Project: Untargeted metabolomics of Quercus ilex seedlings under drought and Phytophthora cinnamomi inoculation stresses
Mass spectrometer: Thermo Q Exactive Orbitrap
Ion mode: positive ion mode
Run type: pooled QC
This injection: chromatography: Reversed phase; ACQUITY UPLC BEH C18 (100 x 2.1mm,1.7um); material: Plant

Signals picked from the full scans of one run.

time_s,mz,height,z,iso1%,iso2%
28,169.0491,2.7e6,-,-,-
28,223.0808,2.6e6,-,-,-
28,259.0918,2.6e6,-,-,-
28,178.0706,2.5e6,-,-,-
28,425.1045,2.5e6,-,-,-
28,441.0996,2.5e6,-,-,-
28,74.0598,2.5e6,-,-,-
28,345.1383,2.4e6,-,-,-
28,432.1703,2.1e6,-,-,-
28,167.0334,2.1e6,-,-,-
28,462.1809,1.7e6,-,-,-
28,448.1650,1.7e6,-,-,-
29,307.0420,1.2e7,-,-,-
29,360.1492,9.3e6,-,-,-
29,289.0912,8.0e6,-,-,-
29,153.0754,7.3e6,-,-,-
29,305.1338,7.2e6,-,-,-
29,132.0764,6.7e6,-,-,-
29,264.1073,6.0e6,-,-,-
29,149.0441,5.7e6,-,-,-
29,113.0230,5.5e6,-,-,-
29,202.0706,5.5e6,-,-,-
29,307.1004,5.2e6,-,-,-
29,271.0806,4.4e6,-,-,-
29,128.0703,4.1e6,-,-,-
29,490.1753,4.0e6,-,-,-
29,144.0652,3.2e6,-,-,-
29,257.1125,3.2e6,-,-,-
29,125.0231,3.1e6,-,-,-
29,250.0916,3.1e6,-,-,-
29,335.0942,2.7e6,-,-,-
29,91.0387,2.7e6,-,-,-
29,292.1020,2.7e6,-,-,-
29,273.0634,2.6e6,-,-,-
29,280.1022,2.6e6,-,-,-
29,179.0546,2.5e6,-,-,-
29,296.0973,2.5e6,-,-,-
29,123.0649,2.4e6,-,-,-
29,259.0807,2.3e6,-,-,-
29,247.0808,2.3e6,-,-,-
29,194.1019,2.2e6,-,-,-
29,236.1123,2.2e6,-,-,-
29,235.0919,2.1e6,-,-,-
29,285.0634,1.9e6,-,-,-
29,191.0658,1.8e6,-,-,-
29,208.0811,1.5e6,-,-,-
29,395.1152,1.1e7,-,-,-
29,115.0387,1.1e7,-,-,-
29,191.1022,9.0e6,-,-,-
29,379.1204,8.9e6,-,-,-
29,255.0969,8.0e6,-,-,-
29,113.0706,7.9e6,-,-,-
29,264.0708,7.8e6,-,-,-
29,93.0544,6.0e6,-,-,-
29,272.0872,5.6e6,-,-,-
29,159.0284,5.6e6,-,-,-
29,123.0550,5.0e6,-,-,-
29,287.0789,4.8e6,-,-,-
29,141.0179,4.4e6,-,-,-
29,322.1416,4.2e6,-,-,-
29,296.1335,3.9e6,-,-,-
29,205.0815,3.7e6,-,-,-
29,186.0757,3.6e6,-,-,-
29,105.0544,3.4e6,-,-,-
29,377.1044,3.2e6,-,-,-
29,458.1858,2.8e6,-,-,-
29,161.0917,2.7e6,-,-,-
29,110.0598,2.5e6,-,-,-
29,75.0438,1.9e6,-,-,-
29,368.1544,1.5e6,-,-,-
29,276.1186,1.4e6,-,-,-
29,112.0472,1.1e7,1,8,-
29,407.1152,1.0e7,-,-,-
29,357.1384,8.0e6,-,-,-
29,131.1176,7.3e6,-,-,-
29,229.0814,7.2e6,-,-,-
29,308.1335,7.0e6,-,-,-
29,385.1333,6.9e6,-,-,-
29,253.1025,4.5e6,-,-,-
29,244.0923,4.0e6,-,-,-
29,174.0393,3.4e6,-,-,-
29,114.0912,3.0e6,-,-,-
29,199.0708,2.8e6,-,-,-
29,162.1121,2.6e6,-,-,-
29,355.1229,2.5e6,-,-,-
29,287.1233,2.3e6,-,-,-
29,257.0685,2.0e6,-,-,-
29,326.1438,1.9e6,-,-,-
29,177.0390,1.9e6,-,-,-
29,90.0911,1.5e6,-,-,-
29,187.1072,1.3e6,-,-,-
29,146.0445,1.2e7,-,-,-
29,256.0810,1.2e7,1,13,-
29,306.0928,7.7e6,-,-,-
29,291.1293,6.3e6,-,-,-
29,259.1283,6.0e6,-,-,-
29,103.0387,5.1e6,-,-,-
29,218.1019,4.9e6,-,-,-
29,300.1549,4.9e6,-,-,-
29,137.0587,4.5e6,-,-,-
29,205.1179,3.8e6,-,-,-
29,93.0333,3.7e6,-,-,-
29,215.1386,3.5e6,-,-,-
29,314.0911,3.4e6,-,-,-
29,190.1070,3.1e6,-,-,-
29,112.0867,2.7e6,-,-,-
29,74.0962,2.7e6,-,-,-
29,134.0595,2.6e6,-,-,-
29,338.1075,2.6e6,-,-,-
29,232.1175,2.5e6,-,-,-
29,176.1278,2.4e6,-,-,-
29,189.0501,2.4e6,-,-,-
29,86.0962,2.2e6,-,-,-
29,124.0754,2.2e6,-,-,-
29,217.1290,2.1e6,-,-,-
29,465.0655,2.0e6,-,-,-
29,414.1961,1.8e6,-,-,-
29,260.1123,1.8e6,-,-,-
29,396.1492,1.8e6,-,-,-
29,607.2070,1.6e6,-,-,-
29,125.0708,1.3e6,-,-,-
30,113.0594,9.1e6,-,-,-
30,149.0805,8.8e6,-,-,-
30,150.0772,5.7e6,-,-,-
30,167.0910,4.8e6,-,-,-
30,194.1172,4.8e6,-,-,-
30,199.0633,4.4e6,-,-,-
30,174.1121,3.8e6,-,-,-
30,198.0757,3.5e6,-,-,-
30,194.1383,3.5e6,-,-,-
30,202.1070,3.3e6,-,-,-
30,242.1017,2.7e6,-,-,-
30,497.0916,2.6e6,-,-,-
30,265.0913,2.5e6,-,-,-
30,158.1536,2.4e6,-,-,-
30,192.0499,2.4e6,-,-,-
30,248.1124,2.3e6,-,-,-
30,178.1070,2.2e6,-,-,-
30,189.1231,2.1e6,-,-,-
30,162.1233,1.8e6,-,-,-
30,233.1127,1.8e6,-,-,-
30,119.0335,1.8e6,-,-,-
30,227.0578,1.7e6,-,-,-
30,935.0763,1.7e6,-,-,-
30,868.2147,1.6e6,-,-,-
30,305.0651,1.6e6,-,-,-
30,335.0391,1.6e6,-,-,-
30,249.0713,1.5e6,-,-,-
30,108.0806,1.4e6,-,-,-
30,196.0964,1.4e6,-,-,-
30,172.0964,1.4e6,-,-,-
30,188.0914,9.2e6,-,-,-
30,183.0682,8.5e6,-,-,-
30,162.0757,6.8e6,-,-,-
30,133.0493,4.9e6,-,-,-
30,197.0475,3.8e6,-,-,-
30,220.1175,3.5e6,-,-,-
30,156.0651,3.5e6,-,-,-
30,143.0336,3.4e6,-,-,-
30,153.0543,3.1e6,-,-,-
30,219.0970,2.7e6,-,-,-
30,109.0646,2.2e6,-,-,-
30,181.0525,2.1e6,-,-,-
30,71.0489,2.1e6,-,-,-
30,167.0369,2.0e6,-,-,-
30,161.0441,1.9e6,-,-,-
30,153.0576,1.9e6,-,-,-
30,263.0877,1.8e6,-,-,-
30,299.1332,1.6e6,-,-,-
30,883.2060,1.5e6,-,-,-
30,315.0705,1.5e6,-,-,-
30,178.1222,1.3e6,-,-,-
30,291.0842,1.1e7,1,13,-
30,173.0553,7.9e6,-,-,-
30,241.0736,4.1e6,-,-,-
30,289.0688,3.6e6,-,-,-
30,171.0650,3.6e6,-,-,-
30,158.0808,3.5e6,-,-,-
30,300.1437,2.6e6,-,-,-
30,238.0916,2.6e6,-,-,-
30,190.0706,1.4e6,-,-,-
30,372.1495,1.3e6,-,-,-
30,179.0910,1.3e6,-,-,-
31,280.1386,1.2e7,1,13,-
31,262.1280,3.4e6,-,-,-
31,226.1280,2.9e6,-,-,-
31,307.0803,2.3e6,-,-,-
31,79.0210,2.2e6,-,-,-
31,206.0655,1.8e6,-,-,-
31,123.0472,1.5e6,-,-,-
31,293.0979,1.4e6,-,-,-
31,238.1280,5.8e6,1,11,-
31,113.0343,5.6e6,-,-,-
31,131.0101,3.2e6,-,-,-
31,298.1492,2.8e6,-,-,-
31,172.0601,2.7e6,-,-,-
31,160.0601,2.7e6,-,-,-
31,649.2178,1.6e6,-,-,-
31,193.0822,1.3e6,-,-,-
31,72.0805,6.6e6,-,-,-
31,310.1490,5.1e6,-,-,-
31,274.0917,3.8e6,-,-,-
31,595.1437,3.1e6,1,35,-
31,212.0915,2.6e6,-,-,-
31,300.1285,2.4e6,-,-,-
31,228.1073,2.3e6,-,-,-
31,245.0763,1.9e6,-,-,-
31,328.1596,1.8e6,-,-,-
32,292.0505,2.6e6,-,-,-
32,256.1385,1.4e6,-,-,-
32,193.0631,2.0e6,-,-,-
32,200.0548,1.3e6,-,-,-
32,340.1232,4.1e6,-,-,-
32,344.1334,3.6e6,1,19,-
32,275.0735,2.5e6,-,-,-
32,211.0633,2.5e6,-,-,-
32,222.0605,1.6e6,-,-,-
32,152.0565,1.3e6,-,-,-
33,189.0727,2.4e6,-,-,-
33,345.0790,4.0e6,-,-,-
33,305.0841,3.6e6,-,-,-
33,291.9871,2.0e6,-,-,-
34,159.0624,6.8e6,1,7,-
34,89.0595,6.2e6,-,-,-
35,157.0104,9.8e6,1,4,-
35,173.0414,1.6e6,-,-,-
35,107.0700,1.3e6,-,-,-
35,233.9453,1.5e6,-,-,-
36,124.0391,9.6e6,1,7,-
36,321.1151,3.2e6,-,-,-
36,322.1119,1.4e6,-,-,-
39,102.1275,2.9e6,-,-,-
39,185.0413,1.5e6,-,-,-
39,229.1543,8.0e6,1,11,-
39,139.0388,6.9e6,-,-,-
39,123.0550,3.4e6,-,-,-
40,143.0676,4.1e6,1,7,-
41,196.0576,1.3e6,-,-,-
41,85.0646,4.1e6,1,6,-
41,103.0751,1.8e6,-,-,-
42,150.0773,2.3e6,-,-,-
42,129.0180,6.0e6,1,7,-
42,241.1542,2.4e6,1,13,-
42,193.0341,2.0e6,-,-,-
42,157.0130,1.3e6,-,-,-
42,210.0605,5.9e6,-,-,-
42,139.0024,3.6e6,1,7,-
42,147.0286,3.3e6,1,6,-
42,175.0233,2.7e6,-,-,-
42,291.9508,2.3e6,-,-,-
42,111.0075,1.5e6,-,-,-
43,152.0704,3.7e6,1,8,-
43,275.0734,2.4e6,-,-,-
45,332.1335,8.1e6,1,15,2
45,84.0442,1.6e6,-,-,-
45,259.0921,3.0e6,1,13,-
45,152.0316,2.9e6,-,-,-
48,195.0861,3.0e6,-,-,-
48,212.1126,1.4e6,-,-,-
48,411.1467,1.3e6,1,17,-
49,240.1438,5.7e6,1,9,-
49,177.0754,3.6e6,-,-,-
50,136.0755,1.2e7,1,8,-
50,123.0438,4.6e6,1,9,-
50,376.1597,2.2e6,1,18,-
50,218.0712,2.0e6,-,-,-
50,147.0438,2.5e6,-,-,-
50,119.0490,2.1e6,1,11,-
51,101.0232,3.6e6,-,-,-
51,207.0860,3.1e6,1,9,-
51,153.0544,1.7e6,-,-,-
52,138.0912,1.0e7,1,10,-
52,229.0679,3.1e6,1,9,-
52,231.0836,7.6e6,1,8,-
52,226.1281,3.0e6,1,9,-
52,261.0366,1.6e6,-,-,-
53,314.0914,1.4e6,1,11,-
54,102.9701,1.7e6,-,-,-
54,169.0466,3.1e6,-,-,-
54,74.0599,1.4e6,-,-,-
55,171.0263,2.1e6,-,-,-
56,186.0758,1.5e6,1,10,-
58,319.0996,1.8e6,1,13,-
59,268.1037,3.6e6,1,11,-
59,102.9701,1.9e6,-,-,-
59,129.0180,2.4e6,-,-,-
60,161.0110,6.8e6,-,-,-
60,151.0388,1.5e6,1,11,-
61,163.0080,2.1e6,-,-,-
61,86.0962,8.0e6,1,5,-
62,342.1155,1.4e6,1,18,-
62,649.2178,1.3e6,1,30,-
62,202.0707,1.9e6,-,-,-
63,171.0285,2.5e6,1,18,-
64,152.0564,2.4e6,1,6,-
64,284.0986,4.4e6,-,-,-
64,129.0544,9.7e6,-,-,-
64,286.0918,3.5e6,1,15,-
64,302.0867,3.0e6,1,16,-
64,212.0915,1.7e6,-,-,-
65,237.0730,4.3e6,1,12,-
65,102.9701,1.8e6,-,-,-
65,179.0700,6.8e6,1,10,-
65,197.0806,1.7e6,1,13,-
65,137.0595,4.4e6,1,8,-
67,294.1544,4.0e6,1,13,-
68,184.0602,3.1e6,-,-,-
68,102.9700,2.0e6,-,-,-
69,201.0730,2.8e6,1,7,-
70,153.0179,2.8e6,1,8,-
70,367.0631,2.7e6,1,15,-
71,188.0915,9.6e6,1,9,-
71,170.0809,2.8e6,1,8,-
73,102.9701,2.0e6,-,-,-
73,220.0813,1.6e6,-,-,-
74,935.0777,1.9e6,1,43,16
74,221.0918,2.0e6,1,14,-
77,102.9701,2.0e6,-,-,-
77,131.0701,1.9e6,-,-,-
78,102.9700,2.0e6,-,-,-
78,289.0891,1.6e6,-,-,-
79,102.9701,2.0e6,-,-,-
81,115.0388,1.4e6,-,-,-
82,227.0911,3.8e6,1,13,-
84,116.9857,2.5e6,-,-,-
84,102.9701,2.2e6,-,-,-
84,173.0779,1.9e6,-,-,-
84,129.0544,7.1e6,-,-,-
85,867.2121,2.4e6,1,48,16
87,102.9700,1.9e6,-,-,-
88,129.0544,7.3e6,-,-,-
88,102.9701,2.0e6,-,-,-
89,129.0544,6.9e6,-,-,-
91,158.0810,1.4e6,-,-,-
91,286.0918,3.3e6,1,14,-
92,166.0496,3.1e6,1,10,-
94,298.0918,1.3e6,-,-,-
95,129.0544,6.6e6,-,-,-
96,345.0812,5.1e6,1,16,3
97,129.0544,6.5e6,-,-,-
97,383.1443,3.7e6,-,-,-
100,116.9857,2.6e6,-,-,-
101,129.0544,6.2e6,-,-,-
101,149.0023,1.6e6,-,-,-
102,156.0652,3.3e6,-,-,-
103,129.0544,6.0e6,-,-,-
103,111.0231,1.5e6,-,-,-
104,141.0520,1.8e6,1,6,-
106,129.0544,6.1e6,-,-,-
107,102.9700,2.3e6,-,-,-
107,116.9857,2.6e6,-,-,-
108,159.0129,3.0e6,-,-,-
108,399.1255,2.3e6,-,-,-
108,179.0700,1.7e6,1,12,-
109,129.0544,6.4e6,-,-,-
109,394.1701,1.3e6,1,19,-
110,137.0595,2.1e6,-,-,-
112,305.0651,5.6e6,1,14,5
112,129.0543,5.9e6,-,-,-
112,139.0387,4.9e6,-,-,-
112,103.0540,1.3e6,-,-,-
114,595.1439,1.2e7,1,33,8
116,129.0544,5.5e6,-,-,-
117,319.0995,2.0e6,1,12,-
119,116.9857,2.4e6,-,-,-
121,116.9857,2.4e6,-,-,-
121,129.0544,5.8e6,-,-,-
121,303.1046,1.4e6,-,-,-
122,139.0751,2.0e6,-,-,-
123,167.9713,1.8e6,-,-,-
124,129.0544,5.2e6,-,-,-
125,116.9857,2.6e6,-,-,-
126,149.9608,6.5e6,-,-,-
126,129.0544,5.6e6,-,-,-
126,229.9270,1.9e6,-,-,-
126,184.9852,1.6e6,-,-,-
126,143.9588,1.4e6,-,-,-
126,102.9701,2.3e6,-,-,-
127,129.0544,5.2e6,-,-,-
128,177.9556,1.6e6,-,-,-
128,129.0544,5.6e6,-,-,-
129,127.0751,1.9e6,1,8,-
129,103.0388,1.5e6,-,-,-
129,145.0857,5.6e6,1,8,-
129,167.0675,4.1e6,1,7,-
129,116.9857,2.7e6,-,-,-
130,328.1386,1.5e6,-,-,-
131,424.1807,1.7e6,1,17,-
132,197.0807,4.9e6,1,11,-
132,209.0806,3.5e6,1,11,-
132,429.1361,2.6e6,1,19,4
132,227.0910,2.0e6,-,-,-
132,181.9869,3.4e6,-,-,-
132,171.0285,2.1e6,-,-,-
133,172.9767,6.3e6,-,-,-
133,161.9693,1.5e6,-,-,-
133,113.9635,1.4e6,-,-,-
136,129.0544,5.4e6,-,-,-
138,116.9857,2.9e6,-,-,-
140,129.0544,5.2e6,-,-,-
